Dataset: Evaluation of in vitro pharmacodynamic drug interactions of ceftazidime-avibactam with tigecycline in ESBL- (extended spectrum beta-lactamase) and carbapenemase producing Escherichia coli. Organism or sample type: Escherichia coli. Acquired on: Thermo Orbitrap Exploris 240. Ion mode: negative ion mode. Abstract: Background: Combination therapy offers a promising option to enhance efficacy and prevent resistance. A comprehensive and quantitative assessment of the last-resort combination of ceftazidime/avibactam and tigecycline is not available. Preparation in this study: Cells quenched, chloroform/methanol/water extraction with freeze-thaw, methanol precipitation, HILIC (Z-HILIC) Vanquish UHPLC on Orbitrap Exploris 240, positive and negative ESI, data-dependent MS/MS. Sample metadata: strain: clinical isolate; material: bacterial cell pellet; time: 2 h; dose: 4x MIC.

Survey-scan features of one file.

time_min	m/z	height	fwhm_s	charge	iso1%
3.19	123.0566	1.0e5	4	-	-
3.19	133.0522	1.0e5	4	-	-
3.19	148.0519	9.6e4	4	-	-
3.19	131.0365	9.3e4	3	-	-
3.19	185.0837	9.2e4	2	-	-
3.19	172.0631	9.2e4	6	-	-
3.19	194.9740	9.1e4	6	-	-
3.19	200.0945	8.5e4	4	-	-
3.19	189.0785	8.1e4	5	-	-
3.19	175.0629	8.0e4	4	-	-
3.19	184.0632	7.7e4	6	-	-
3.19	183.0679	7.2e4	4	-	-
3.19	136.0519	7.1e4	4	-	-
3.19	161.0836	7.1e4	2	-	-
3.19	205.0734	7.1e4	4	-	-
3.20	243.8996	7.1e5	8	-	-
3.20	209.9493	6.7e5	8	1	11
3.20	221.8749	4.4e5	8	-	-
3.20	223.8728	2.6e5	8	-	-
3.20	196.8531	2.2e5	12	-	-
3.20	248.8939	9.4e4	6	-	-
3.20	110.0362	8.4e4	4	-	-
3.20	198.9046	7.9e4	7	-	-
3.21	65.0146	6.8e5	2	-	-
3.21	198.8512	1.0e5	11	-	-
3.21	393.2000	8.9e4	14	1	27
3.21	174.0597	8.8e4	11	-	-
3.22	197.8525	8.6e4	13	-	-
3.24	132.8681	6.0e5	4	-	-
3.24	304.1154	3.0e5	14	-	-
3.26	61.0182	2.1e6	4	-	-
3.28	129.0559	5.8e5	12	1	7
3.30	132.8681	6.0e5	7	-	-
3.30	340.2247	1.0e5	9	-	-
3.32	61.0182	2.1e6	6	-	-
3.34	99.0089	3.4e5	11	1	8
3.35	106.0412	2.2e6	3	-	-
3.35	131.0352	1.5e5	12	-	-
3.35	286.9123	7.5e4	21	-	-
3.36	171.8321	2.1e5	20	-	-
3.36	179.0384	1.2e5	13	-	-
3.37	171.0680	1.6e5	4	-	-
3.37	136.8634	1.4e5	4	-	-
3.37	168.8365	8.3e4	26	-	-
3.37	213.0897	7.0e4	4	-	-
3.39	162.0424	1.8e5	11	1	9
3.39	145.0523	1.4e5	7	-	-
3.39	107.0446	1.2e5	4	-	-
3.39	151.0263	9.0e4	5	-	-
3.40	65.0146	5.4e5	11	-	-
3.40	293.1511	7.6e4	13	-	-
3.41	172.9582	1.7e5	25	-	-
3.41	136.8634	1.5e5	3	-	-
3.44	159.0680	1.3e5	2	-	-
3.45	275.1041	1.6e5	10	1	17
3.46	61.0182	2.0e6	5	-	-
3.46	73.0296	1.1e6	33	-	-
3.46	151.0264	1.9e5	4	-	-
3.47	132.8681	6.1e5	14	-	-
3.47	208.9349	1.5e5	22	-	-
3.47	330.2040	1.2e5	39	1	19
3.50	225.0898	7.6e4	7	-	-
3.50	183.0679	7.5e4	4	-	-
3.51	346.0275	7.8e4	24	-	-
3.51	190.0547	7.3e4	11	-	-
3.52	136.8635	1.5e5	8	-	-
3.52	232.9250	1.2e5	24	-	-
3.52	325.1662	7.1e4	14	-	-
3.53	61.0182	2.0e6	4	-	-
3.53	196.9946	8.4e4	24	-	-
3.54	141.0172	1.3e6	59	-	-
3.55	83.0252	9.3e5	19	-	-
3.55	65.0146	6.0e5	9	-	-
3.55	145.0523	1.6e5	3	-	-
3.55	159.0679	1.0e5	3	-	-
3.56	171.0680	1.9e5	3	-	-
3.56	203.9398	1.1e5	10	-	-
3.56	198.0789	9.9e4	6	-	-
3.57	171.8321	1.4e5	8	-	-
3.59	131.0365	1.1e5	3	-	-
3.61	61.0182	2.1e6	8	-	-
3.61	106.0412	1.4e6	3	-	-
3.61	136.8634	1.6e5	4	-	-
3.63	65.0146	9.2e5	10	-	-
3.63	109.0409	5.5e5	3	-	-
3.63	91.0303	4.0e5	3	-	-
3.63	145.0522	3.9e5	2	-	-
3.63	132.0569	3.3e5	3	-	-
3.63	107.0446	3.1e5	3	-	-
3.63	120.0569	2.1e5	3	-	-
3.63	130.0413	2.1e5	3	-	-
3.63	157.0523	1.9e5	3	-	-
3.63	92.0255	1.9e5	3	-	-
3.63	131.0365	1.7e5	2	-	-
3.63	148.0519	1.5e5	3	-	-
3.63	159.0679	1.5e5	3	-	-
3.63	118.0413	1.5e5	3	-	-
3.63	105.0460	1.3e5	3	-	-
3.63	123.0566	1.3e5	3	-	-
3.63	147.0679	1.3e5	2	-	-
3.63	121.0522	1.2e5	3	-	-
3.63	122.0362	1.1e5	3	-	-
3.63	150.0675	1.0e5	3	-	-
3.63	134.0726	9.8e4	3	-	-
3.63	144.0570	9.2e4	4	-	-
3.63	138.0675	8.0e4	4	-	-
3.63	194.9740	7.9e4	7	-	-
3.63	116.0256	7.6e4	3	-	-
3.63	96.0569	7.5e4	4	-	-
3.63	67.0303	7.1e4	3	-	-
3.68	121.0297	1.1e5	6	-	-
3.71	159.0679	9.1e4	4	-	-
3.72	151.0511	7.6e4	8	-	-
3.73	158.9394	1.1e5	162	-	-
3.74	214.0221	5.5e5	17	1	6
3.74	250.9517	3.3e5	15	1	5
3.74	304.1153	3.0e5	16	1	14
3.74	250.9226	1.2e5	10	-	-
3.75	73.0296	1.2e6	23	-	-
3.75	248.9248	2.1e5	10	-	-
3.75	364.9821	1.2e5	9	-	-
3.76	65.0146	9.6e5	4	-	-
3.76	107.0365	5.0e5	3	-	-
3.76	145.0522	4.0e5	4	-	-
3.76	124.0518	3.6e5	4	-	-
3.76	108.0205	3.5e5	11	1	4
3.76	341.0160	2.7e5	11	1	10
3.76	171.0679	2.4e5	4	-	-
3.76	130.0413	2.2e5	4	-	-
3.76	133.0522	2.2e5	4	-	-
3.76	186.0788	2.2e5	4	-	-
3.76	157.0522	2.1e5	4	-	-
3.76	131.0365	2.0e5	3	-	-
3.76	163.0628	1.9e5	4	-	-
3.76	159.0679	1.8e5	4	-	-
3.76	148.0519	1.8e5	3	-	-
3.76	65.9986	1.4e5	11	-	-
3.76	172.0632	1.4e5	3	-	-
3.76	82.0299	1.4e5	7	-	-
3.76	147.0678	1.4e5	3	-	-
3.76	110.0362	1.3e5	4	-	-
3.76	105.0460	1.3e5	4	-	-
3.76	198.0788	1.2e5	4	-	-
3.76	134.0362	1.2e5	4	-	-
3.76	136.0518	1.1e5	4	-	-
3.76	205.0733	1.1e5	5	-	-
3.76	144.0570	1.0e5	3	-	-
3.76	173.0836	1.0e5	4	-	-
3.76	303.0598	9.1e4	9	-	-
3.76	177.0785	8.9e4	3	-	-
3.76	213.0897	8.8e4	4	-	-
3.76	161.0835	8.0e4	4	-	-
3.76	200.0945	7.7e4	6	-	-
3.76	175.0628	7.6e4	4	-	-
3.76	162.0676	7.5e4	4	-	-
3.76	107.0252	7.3e4	7	-	-
3.76	116.0256	7.1e4	3	-	-
3.76	104.0256	7.0e4	4	-	-
3.77	152.0234	3.3e5	7	1	7
3.78	241.1197	1.7e6	14	1	12
3.78	325.0419	6.3e5	11	1	13
3.78	170.0921	5.1e5	11	-	-
3.80	179.0352	1.9e5	12	1	12
3.80	196.0115	1.1e5	13	-	-
3.80	393.1537	8.4e4	9	-	-
3.80	233.0295	7.0e4	12	-	-
3.81	61.0182	2.2e6	13	-	-
3.81	182.0323	8.6e4	14	-	-
3.82	236.0040	2.2e5	17	-	-
3.84	151.0314	9.8e4	11	-	-
3.85	186.1138	2.3e5	13	1	11
3.86	61.0182	2.1e6	4	-	-
3.86	136.8635	1.4e5	16	-	-
3.88	65.0146	8.4e5	7	-	-
3.88	107.0365	3.8e5	3	-	-
3.88	145.0522	2.9e5	3	-	-
3.88	132.0570	2.8e5	3	-	-
3.88	107.0446	2.5e5	3	-	-
3.88	120.0569	2.0e5	3	-	-
3.88	92.0256	1.9e5	4	-	-
3.88	133.0522	1.7e5	4	-	-
3.88	159.0678	1.6e5	3	-	-
3.88	131.0366	1.3e5	3	-	-
3.88	136.0519	1.3e5	3	-	-
3.88	123.0566	1.2e5	3	-	-
3.88	198.0789	1.2e5	3	-	-
3.88	148.0519	1.2e5	3	-	-
3.88	121.0522	1.0e5	3	-	-
3.88	122.0362	1.0e5	4	-	-
3.88	147.0679	9.9e4	3	-	-
3.88	138.0675	9.1e4	3	-	-
3.88	194.9740	8.6e4	3	-	-
3.88	173.0836	8.5e4	3	-	-
3.88	96.0569	7.8e4	3	-	-
3.91	61.0183	2.0e6	3	-	-
3.91	179.0384	1.3e5	60	-	-
3.94	73.0296	1.2e6	9	-	-
3.94	109.0409	3.6e5	4	-	-
3.94	145.0522	1.8e5	4	-	-
3.94	133.0522	1.2e5	4	-	-
3.94	348.1605	1.2e5	16	1	21
3.94	131.0365	7.0e4	5	-	-
3.95	186.0789	1.2e5	4	-	-
3.95	203.9398	1.0e5	16	-	-
3.95	159.0680	1.0e5	4	-	-
3.95	171.8321	8.6e4	6	-	-
3.95	213.0897	7.3e4	5	-	-
3.96	172.0632	7.8e4	3	-	-
3.99	116.9287	3.0e5	77	-	-
3.99	117.0559	9.1e4	18	-	-
3.99	232.9250	8.9e4	51	-	-
4.00	136.8634	1.3e5	3	-	-
4.02	61.0182	1.9e6	3	-	-
4.02	167.8370	3.3e5	18	-	-
4.02	169.8340	2.8e5	19	-	-
4.02	171.8321	1.2e5	6	-	-
4.02	326.2090	9.5e4	19	-	-
4.05	208.9349	1.1e5	42	-	-
4.06	65.0146	9.6e5	21	1	4
4.06	171.0680	2.8e5	3	-	-
4.06	107.0365	2.7e5	4	-	-
4.06	145.0522	2.3e5	5	-	-
4.06	132.0569	2.2e5	4	-	-
4.06	157.0523	2.0e5	3	-	-
4.06	186.0788	1.8e5	3	-	-
4.06	159.0680	1.7e5	3	-	-
4.06	163.0629	1.6e5	3	-	-
4.06	118.0413	1.4e5	3	-	-
4.06	65.9986	1.3e5	6	-	-
4.06	198.0788	1.3e5	3	-	-
4.06	131.0366	1.2e5	3	-	-
4.06	121.0522	1.1e5	3	-	-
4.06	172.0632	1.1e5	2	-	-
4.06	213.0897	1.1e5	2	-	-
4.06	90.0099	9.6e4	2	-	-
4.06	173.0837	9.0e4	7	-	-
4.06	66.0099	8.6e4	2	-	-
4.06	194.9740	8.5e4	3	-	-
4.06	175.0629	8.4e4	2	-	-
4.06	183.0679	7.9e4	2	-	-
4.06	225.0898	7.8e4	2	-	-
4.06	210.0789	7.4e4	2	-	-
4.06	147.0680	7.2e4	4	-	-
4.06	189.0785	7.1e4	3	-	-
4.07	171.8321	8.9e4	15	-	-
4.08	61.0182	2.2e6	6	-	-
4.08	136.8634	1.1e5	4	-	-
4.09	170.0921	1.3e6	18	-	-
4.09	73.0296	1.1e6	29	-	-
4.09	329.1530	1.1e5	56	-	-
4.11	146.9662	5.4e5	15	-	-
4.11	316.1882	1.4e5	15	1	17
4.11	225.0899	1.3e5	2	-	-
4.11	213.0898	1.3e5	3	-	-
4.11	136.8634	1.3e5	2	-	-
4.11	227.1040	1.1e5	21	-	-
4.11	237.0898	8.2e4	3	-	-
4.11	200.0945	7.5e4	3	-	-
4.12	61.0182	2.0e6	3	-	-
4.13	109.0409	5.8e5	2	1	4
4.13	91.0303	4.2e5	2	1	4
4.13	107.0365	3.6e5	2	-	-
4.13	107.0446	3.6e5	3	-	-
4.13	132.0570	3.3e5	2	-	-
4.13	145.0522	3.3e5	2	-	-
4.13	124.0519	3.0e5	3	-	-
4.13	130.0413	2.1e5	2	-	-
4.13	92.0256	2.0e5	2	-	-
4.13	133.0522	1.9e5	2	-	-
4.13	120.0569	1.9e5	2	-	-
4.13	118.0413	1.9e5	2	-	-
4.13	131.0366	1.8e5	3	-	-
4.13	123.0566	1.6e5	2	-	-
4.13	159.0681	1.6e5	3	-	-
4.13	148.0519	1.4e5	2	-	-
4.13	105.0460	1.3e5	2	-	-
4.13	121.0522	1.2e5	2	-	-
4.13	136.0519	1.1e5	3	-	-
4.13	122.0362	1.1e5	2	-	-
4.13	147.0676	1.1e5	2	-	-
4.13	110.0362	1.1e5	2	-	-
4.13	97.0409	9.6e4	3	-	-
4.13	134.0726	9.2e4	2	-	-
4.13	134.0362	9.1e4	4	-	-
4.13	138.0675	8.1e4	3	-	-
4.13	96.0569	8.0e4	3	-	-
4.13	116.0256	8.0e4	3	-	-
4.13	67.0303	7.9e4	2	-	-
4.13	144.0570	7.7e4	2	-	-
4.14	194.9061	3.4e5	41	-	-
4.14	236.9531	1.2e5	44	-	-
4.15	170.0921	1.4e6	4	-	-
4.15	283.0687	1.7e5	10	1	13
4.15	160.9358	7.3e4	81	-	-
4.17	61.9878	8.4e4	8	-	-
4.19	87.0089	3.5e5	15	-	-
4.19	304.9794	1.1e5	41	-	-
4.20	136.8634	1.1e5	4	-	-
4.24	147.0680	7.9e4	4	-	-
4.24	177.0785	7.4e4	12	-	-
4.24	194.9740	7.4e4	4	-	-
4.25	61.0182	2.0e6	4	-	-
4.26	141.0172	1.2e6	11	-	-
4.26	137.1047	4.7e5	6	-	-
4.27	131.0365	9.9e4	4	-	-
4.28	136.8634	1.0e5	6	-	-
4.31	83.0252	7.6e5	4	-	-
4.34	136.8634	1.2e5	3	-	-
4.36	106.0412	1.3e6	4	-	-
4.36	268.0770	1.0e5	10	-	-
4.36	159.0680	9.1e4	3	-	-
4.36	198.0788	7.3e4	3	-	-
4.37	132.8681	4.6e5	4	-	-
4.37	136.8634	1.2e5	3	-	-
4.38	156.9911	3.2e5	166	-	-
4.39	267.0738	9.7e5	11	-	-
4.41	61.0182	2.1e6	4	-	-
4.43	159.0680	7.8e4	4	-	-
4.44	61.0182	2.1e6	6	-	-
4.44	141.0171	1.3e6	9	-	-
4.45	83.0252	9.2e5	9	-	-
4.46	85.0296	1.4e5	72	-	-
4.46	179.0384	1.2e5	3	-	-
4.48	133.9920	1.0e5	108	-	-
4.51	106.0412	2.2e6	6	-	-
4.51	65.0146	1.0e6	13	-	-
4.51	66.0098	1.5e5	3	-	-
4.51	90.0099	1.2e5	4	-	-
4.51	116.0256	6.9e4	3	-	-
4.52	61.0183	2.0e6	2	-	-
4.52	107.0365	1.6e5	15	-	-
4.52	145.0522	1.5e5	5	-	-
4.52	262.1280	7.0e4	14	-	-
4.53	106.0413	2.4e6	4	-	-
4.53	83.0252	9.0e5	9	-	-
4.54	170.8335	5.5e5	20	-	-
4.55	132.8680	4.6e5	5	-	-
4.55	241.1197	2.2e5	12	1	15
4.55	136.8634	1.2e5	13	-	-
4.56	73.0296	6.4e5	4	-	-
4.56	163.0629	1.2e5	6	-	-
4.56	131.0363	1.1e5	3	-	-
4.56	159.0680	1.1e5	7	-	-
4.56	172.0632	7.5e4	6	-	-
4.58	61.0182	2.1e6	9	-	-
4.58	261.1247	4.1e5	13	-	-
4.58	179.0384	1.2e5	9	-	-
4.59	124.0518	2.2e5	7	-	-
4.59	132.0570	1.6e5	6	-	-
4.59	145.0523	1.6e5	4	-	-
4.59	107.0446	1.2e5	5	-	-
4.59	130.0413	1.2e5	11	-	-
4.59	118.0413	9.7e4	7	-	-
4.59	159.0680	7.3e4	3	-	-
4.60	259.0760	2.1e5	11	-	-
4.63	73.0296	7.8e5	6	-	-
4.68	61.0182	2.1e6	4	-	-
4.68	73.0296	9.2e5	3	-	-
4.70	180.9238	1.9e5	39	-	-
4.71	141.0171	1.4e6	14	-	-
4.71	179.0383	1.1e5	4	-	-
4.72	106.0412	1.4e6	2	-	-
4.72	107.0365	9.1e4	3	-	-
4.72	132.0569	8.2e4	3	-	-
4.72	145.0522	7.4e4	3	-	-
4.73	61.0182	2.0e6	3	-	-
4.73	170.8335	9.6e5	11	1	6
4.73	171.0680	9.6e4	4	-	-
4.74	146.9662	8.9e5	35	-	-
4.74	65.0146	3.0e5	4	-	-
4.75	106.0413	5.6e5	6	-	-
4.76	73.0296	9.8e5	27	-	-
4.76	132.8681	6.4e5	8	-	-
4.76	169.0888	1.9e5	24	-	-
4.77	115.0403	3.5e5	13	1	8
4.78	268.1782	7.6e4	11	1	17
4.79	136.8634	1.6e5	11	-	-
4.81	130.0876	3.7e5	24	-	-
4.85	170.8335	8.2e5	8	-	-
4.86	169.0888	7.0e5	4	-	-
4.86	153.0656	5.4e5	4	-	-
4.88	150.0424	2.3e5	7	-	-
4.88	136.8634	1.9e5	6	-	-
4.88	170.1217	1.4e5	9	-	-
4.88	355.1882	1.1e5	87	-	-
4.89	171.0957	8.2e5	2	1	2
4.89	132.8681	8.0e5	9	-	-
4.89	134.8652	4.3e5	14	-	-
4.89	170.0610	1.5e5	6	-	-
4.89	179.0384	1.1e5	9	-	-
4.90	169.0888	1.2e6	2	-	-
4.90	228.0507	1.0e5	22	-	-
4.94	357.1534	1.4e5	9	-	-
4.94	241.1197	1.0e5	8	-	-
4.94	271.0436	9.0e4	15	-	-
4.94	648.3389	7.3e4	15	-	-
4.95	153.0655	1.3e6	8	-	-
4.95	106.0412	8.7e5	3	-	-
4.95	363.1736	5.9e5	11	-	-
4.95	356.1722	3.7e5	166	1	22
